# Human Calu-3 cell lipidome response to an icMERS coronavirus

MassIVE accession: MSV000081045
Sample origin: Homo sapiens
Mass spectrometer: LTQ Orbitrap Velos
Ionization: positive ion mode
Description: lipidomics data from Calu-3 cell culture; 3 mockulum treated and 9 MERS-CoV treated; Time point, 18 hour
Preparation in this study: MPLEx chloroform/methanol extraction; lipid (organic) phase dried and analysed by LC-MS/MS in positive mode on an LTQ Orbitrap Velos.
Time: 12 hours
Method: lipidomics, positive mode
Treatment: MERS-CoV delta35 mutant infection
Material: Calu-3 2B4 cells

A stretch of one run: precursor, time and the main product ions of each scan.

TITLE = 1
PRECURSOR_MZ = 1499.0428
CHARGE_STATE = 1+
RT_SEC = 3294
M/Z,intensity %
385.313,5.68
585.631,5.40
610.731,6.74
718.701,5.69
719.832,12.35
731.830,15.38
732.802,100.00
733.702,27.20
746.738,14.20
748.490,6.54
749.649,19.03
750.702,32.13
766.777,35.23
767.784,62.45
768.720,32.35
780.742,13.10
781.909,16.06
782.753,7.39
793.822,10.16
795.443,13.72
916.813,5.63
950.771,34.64
951.772,18.25
972.001,10.40
973.013,5.09
973.930,6.65
1140.929,5.13
1440.360,7.04
END

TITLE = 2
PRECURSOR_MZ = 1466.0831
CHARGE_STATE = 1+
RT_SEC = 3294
M/Z,intensity %
692.699,5.39
693.826,11.87
694.743,5.64
718.697,58.01
719.716,100.00
720.762,77.54
731.841,21.96
732.784,47.00
733.708,15.44
734.759,55.18
735.809,11.11
746.690,51.07
747.796,69.58
748.692,68.16
749.604,7.04
760.801,11.09
761.755,16.93
772.797,5.50
792.641,18.97
915.634,6.47
917.762,24.52
918.773,34.35
929.750,8.84
930.755,17.15
931.868,18.66
1108.870,4.84
1406.749,5.66
1407.397,15.03
END

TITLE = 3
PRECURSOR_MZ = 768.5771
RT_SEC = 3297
M/Z,intensity %
184.001,100.00
184.985,20.36
185.964,4.62
526.401,2.73
527.386,7.79
528.396,3.50
585.522,3.89
627.610,3.45
708.599,5.01
709.556,19.29
END

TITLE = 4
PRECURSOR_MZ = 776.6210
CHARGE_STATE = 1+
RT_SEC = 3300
M/Z,intensity %
91.054,3.10
93.069,4.66
95.085,3.31
105.069,3.62
107.085,2.70
119.085,3.55
121.101,2.43
124.999,2.23
131.085,3.15
133.101,2.86
145.101,2.07
184.073,100.00
185.076,16.44
186.077,12.38
187.080,2.67
292.299,4.28
293.301,4.70
385.272,14.89
386.276,29.13
387.279,17.41
390.275,5.18
391.279,7.02
392.282,4.00
END

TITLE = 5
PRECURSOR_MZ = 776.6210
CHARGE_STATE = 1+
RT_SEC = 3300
M/Z,intensity %
183.979,10.43
293.302,2.35
385.273,17.10
386.268,34.42
387.270,21.22
390.264,70.36
391.277,100.00
392.273,52.69
416.288,2.53
577.532,35.47
591.553,62.74
607.502,5.52
635.567,13.40
717.599,2.92
718.663,4.65
758.557,27.73
END

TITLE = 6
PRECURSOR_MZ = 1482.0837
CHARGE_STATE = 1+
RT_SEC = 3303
M/Z,intensity %
681.498,5.41
705.602,11.22
716.573,77.83
730.629,8.99
734.663,42.02
735.604,80.76
736.592,42.99
738.701,4.96
740.603,38.16
745.756,8.19
746.599,50.15
747.567,100.00
748.610,61.67
749.647,12.60
750.673,5.67
756.421,4.80
760.527,8.38
761.689,15.39
762.622,5.56
764.676,38.67
766.569,71.04
767.278,4.98
792.698,7.50
899.630,8.59
919.656,7.76
930.730,6.26
1124.108,6.84
1423.135,16.49
END

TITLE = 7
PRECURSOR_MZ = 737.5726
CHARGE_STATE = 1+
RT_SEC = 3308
M/Z,intensity %
124.999,3.38
184.073,100.00
185.076,35.13
186.077,26.86
187.080,3.37
END

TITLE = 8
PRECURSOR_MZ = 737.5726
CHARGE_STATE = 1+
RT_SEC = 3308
M/Z,intensity %
183.991,100.00
184.971,39.40
185.983,32.10
187.052,5.26
378.367,3.07
379.301,3.41
END

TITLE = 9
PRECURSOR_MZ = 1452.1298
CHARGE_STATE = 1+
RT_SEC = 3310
M/Z,intensity %
692.678,3.34
716.627,3.95
717.811,7.93
718.677,100.00
732.747,10.62
734.657,68.70
735.633,5.86
748.680,14.45
760.688,3.68
901.768,3.34
917.709,10.00
1393.178,3.92
END

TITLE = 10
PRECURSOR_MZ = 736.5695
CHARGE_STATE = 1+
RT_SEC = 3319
M/Z,intensity %
184.021,100.00
185.018,30.81
186.034,10.71
378.318,2.14
END

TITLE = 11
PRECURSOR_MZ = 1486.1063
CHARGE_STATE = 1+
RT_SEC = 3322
M/Z,intensity %
577.689,4.53
599.437,4.31
664.948,4.22
667.698,2.71
706.586,5.29
717.727,8.48
718.701,56.79
719.598,10.86
723.739,18.76
726.625,37.06
732.828,27.95
742.834,46.66
744.717,100.00
756.860,18.68
760.865,4.48
768.788,54.25
770.632,7.69
782.690,37.06
790.759,7.62
794.784,14.01
866.831,8.19
871.839,5.36
892.833,4.20
901.767,12.45
910.884,5.38
925.667,6.60
1427.451,2.74
END

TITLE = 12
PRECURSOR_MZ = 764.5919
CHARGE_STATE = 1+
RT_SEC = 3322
M/Z,intensity %
124.999,3.65
184.073,100.00
185.076,41.87
186.077,43.85
187.080,10.22
END

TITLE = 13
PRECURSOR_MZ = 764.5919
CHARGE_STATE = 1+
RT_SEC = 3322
M/Z,intensity %
183.976,100.00
184.963,51.61
185.955,44.14
186.944,11.04
187.973,2.57
705.543,14.54
END

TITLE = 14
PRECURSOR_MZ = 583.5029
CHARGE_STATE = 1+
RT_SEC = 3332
M/Z,intensity %
131.059,3.47
135.049,4.50
145.102,3.66
149.052,2.81
157.109,3.04
171.091,2.68
175.106,2.93
185.100,2.96
189.099,2.86
199.108,2.85
201.127,5.28
203.157,9.14
259.261,2.53
261.275,3.86
267.269,5.13
269.223,18.29
271.243,4.26
277.255,8.15
279.271,100.00
281.307,2.53
285.247,14.11
287.214,6.02
305.249,2.73
425.494,3.66
491.529,17.08
509.608,7.51
547.582,5.57
565.578,30.00
END

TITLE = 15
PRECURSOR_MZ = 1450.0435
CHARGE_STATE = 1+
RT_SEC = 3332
M/Z,intensity %
361.297,12.16
362.283,6.46
364.224,29.88
365.269,18.48
366.331,3.20
484.441,3.63
485.404,2.38
583.617,4.95
584.698,9.63
585.608,4.87
690.705,3.22
706.640,2.57
707.767,3.97
724.617,56.74
725.645,100.00
726.638,47.73
760.739,2.76
947.096,8.32
947.991,14.66
948.977,18.42
END

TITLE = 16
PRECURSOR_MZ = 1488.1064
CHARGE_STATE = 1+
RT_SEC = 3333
M/Z,intensity %
669.647,13.11
709.012,4.02
718.729,8.15
719.821,6.09
723.696,6.79
726.468,4.38
727.989,9.60
728.819,27.51
730.844,4.77
744.721,100.00
745.699,14.11
746.710,18.59
758.783,21.37
760.106,3.54
760.725,2.93
769.329,12.66
782.651,48.36
783.687,11.09
784.719,4.68
901.925,9.30
910.845,10.09
911.792,3.96
1139.010,7.43
1203.824,14.55
1426.820,5.20
1428.989,5.18
1445.115,5.93
1470.297,3.91
END

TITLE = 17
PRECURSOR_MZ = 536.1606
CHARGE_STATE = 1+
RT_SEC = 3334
M/Z,intensity %
147.065,21.01
149.044,34.50
167.055,2.55
221.084,14.07
223.063,9.27
225.042,2.54
239.094,2.34
281.050,100.00
299.061,45.43
326.965,13.85
341.017,16.36
344.975,10.82
355.069,2.41
359.027,7.27
415.035,44.29
503.106,2.69
END

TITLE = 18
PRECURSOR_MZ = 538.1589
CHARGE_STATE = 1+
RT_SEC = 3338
M/Z,intensity %
147.065,31.49
149.044,58.64
149.062,9.09
150.043,8.00
151.041,15.20
221.084,14.97
222.084,5.36
223.067,11.98
225.059,6.41
281.050,92.14
282.051,42.97
283.047,100.00
299.060,38.65
300.061,19.42
301.058,48.56
326.965,8.18
327.965,5.55
328.962,17.68
341.016,8.01
342.018,6.90
343.014,21.95
344.975,5.79
346.974,15.55
361.026,8.56
415.034,10.11
416.036,12.40
417.033,79.69
505.104,5.00
END

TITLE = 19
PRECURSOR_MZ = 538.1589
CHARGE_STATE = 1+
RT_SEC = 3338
M/Z,intensity %
281.031,10.38
282.013,4.98
283.031,13.62
301.034,2.18
504.285,3.17
505.149,42.43
521.118,100.00
521.794,2.41
END

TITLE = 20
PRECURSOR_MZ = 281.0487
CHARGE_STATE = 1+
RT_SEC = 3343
M/Z,intensity %
111.084,2.03
123.100,2.56
125.117,2.95
142.897,2.23
149.153,3.35
151.122,4.02
165.116,3.86
166.162,2.33
170.149,3.97
179.182,2.12
180.212,2.10
182.037,2.04
203.191,2.46
245.190,21.67
246.272,8.52
263.189,100.00
264.213,30.79
264.980,3.57
267.123,2.93
END

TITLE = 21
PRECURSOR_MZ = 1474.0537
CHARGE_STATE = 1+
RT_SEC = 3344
M/Z,intensity %
361.358,5.88
364.373,25.59
387.330,19.06
390.344,13.33
484.457,7.93
583.633,3.89
609.542,3.41
664.496,3.41
706.673,5.60
724.690,43.02
726.852,2.03
732.998,3.00
742.622,6.28
744.668,14.56
750.530,100.00
751.199,5.51
758.794,2.53
782.828,8.72
783.589,3.20
887.534,2.43
946.909,13.54
972.392,8.91
973.023,25.12
1403.140,2.00
1413.340,2.42
END

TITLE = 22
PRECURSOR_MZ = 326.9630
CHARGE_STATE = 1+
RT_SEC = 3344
M/Z,intensity %
98.972,4.71
123.038,19.12
127.083,10.13
136.013,3.76
174.816,9.15
176.814,10.85
193.182,9.11
202.978,3.93
222.268,4.62
248.235,7.72
250.189,11.56
251.059,100.00
263.265,5.88
266.133,6.20
267.045,56.99
271.136,4.91
281.221,9.94
282.129,5.66
285.190,6.29
299.323,10.44
308.282,49.26
309.361,47.06
END

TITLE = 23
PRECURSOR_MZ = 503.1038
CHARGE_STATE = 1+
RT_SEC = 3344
M/Z,intensity %
147.065,47.36
149.044,77.00
167.055,5.26
221.084,28.34
239.094,5.93
281.050,100.00
299.061,45.43
326.965,35.79
341.017,25.51
344.975,27.91
359.027,10.71
399.004,2.56
415.036,48.19
END

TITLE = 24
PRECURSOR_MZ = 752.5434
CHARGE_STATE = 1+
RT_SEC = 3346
M/Z,intensity %
361.331,7.98
362.337,11.53
363.327,8.76
364.312,75.68
365.315,100.00
366.300,51.32
387.360,26.05
388.365,52.64
389.363,34.96
390.323,31.81
391.340,52.69
392.358,29.81
572.688,2.19
611.754,3.69
693.627,12.71
733.788,2.77
734.650,54.59
END

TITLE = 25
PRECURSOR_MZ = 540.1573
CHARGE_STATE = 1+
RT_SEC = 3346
M/Z,intensity %
147.065,20.86
149.044,41.16
149.062,17.03
150.043,8.72
151.041,31.20
221.083,8.37
223.079,11.86
225.062,8.78
281.050,33.86
282.050,31.47
283.047,100.00
284.048,35.01
285.045,42.21
299.059,13.92
300.061,13.75
301.058,50.54
302.058,16.94
303.055,20.57
328.962,12.72
329.963,7.28
330.959,11.95
343.013,12.41
345.012,15.31
346.970,7.12
348.970,9.82
417.033,23.08
418.033,23.05
419.031,62.35
END

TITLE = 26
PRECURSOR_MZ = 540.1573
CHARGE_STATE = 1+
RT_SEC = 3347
M/Z,intensity %
281.093,2.72
282.058,2.75
283.081,12.20
284.083,4.90
285.080,5.83
301.086,2.39
506.328,3.93
507.190,41.53
522.419,9.55
523.218,100.00
END

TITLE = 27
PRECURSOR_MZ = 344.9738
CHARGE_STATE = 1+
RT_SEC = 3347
M/Z,intensity %
105.090,5.11
123.006,5.64
187.071,20.43
209.186,16.19
229.202,6.66
253.038,20.02
283.341,15.06
289.242,3.19
309.313,10.09
327.318,100.00
329.077,5.98
330.119,9.22
END

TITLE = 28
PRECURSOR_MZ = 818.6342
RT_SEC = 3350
M/Z,intensity %
183.976,100.00
504.288,2.19
552.480,5.17
633.554,21.47
635.718,3.58
677.642,13.27
695.631,3.12
758.684,4.08
759.595,30.66
760.638,93.80
800.745,6.18
END

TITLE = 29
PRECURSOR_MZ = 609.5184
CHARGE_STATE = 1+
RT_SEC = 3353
M/Z,intensity %
135.041,4.41
149.160,3.16
163.052,3.69
169.080,4.46
173.143,4.01
175.087,5.38
185.202,3.89
199.162,4.54
201.172,4.93
203.133,4.76
213.204,3.43
261.298,5.63
269.329,8.87
277.294,6.05
279.261,100.00
283.267,6.18
285.229,8.22
287.327,10.03
293.261,3.04
303.346,3.04
305.295,28.93
311.283,8.65
355.188,7.17
517.545,9.77
535.625,4.68
573.667,6.22
591.574,39.18
592.536,4.66
END

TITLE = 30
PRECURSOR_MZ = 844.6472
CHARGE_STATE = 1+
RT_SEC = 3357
M/Z,intensity %
125.000,3.45
146.981,13.00
184.073,100.00
206.202,3.05
289.069,2.70
389.268,2.89
395.383,3.28
428.220,3.22
569.467,3.19
639.555,4.93
661.547,14.21
743.221,3.16
785.529,17.61
END
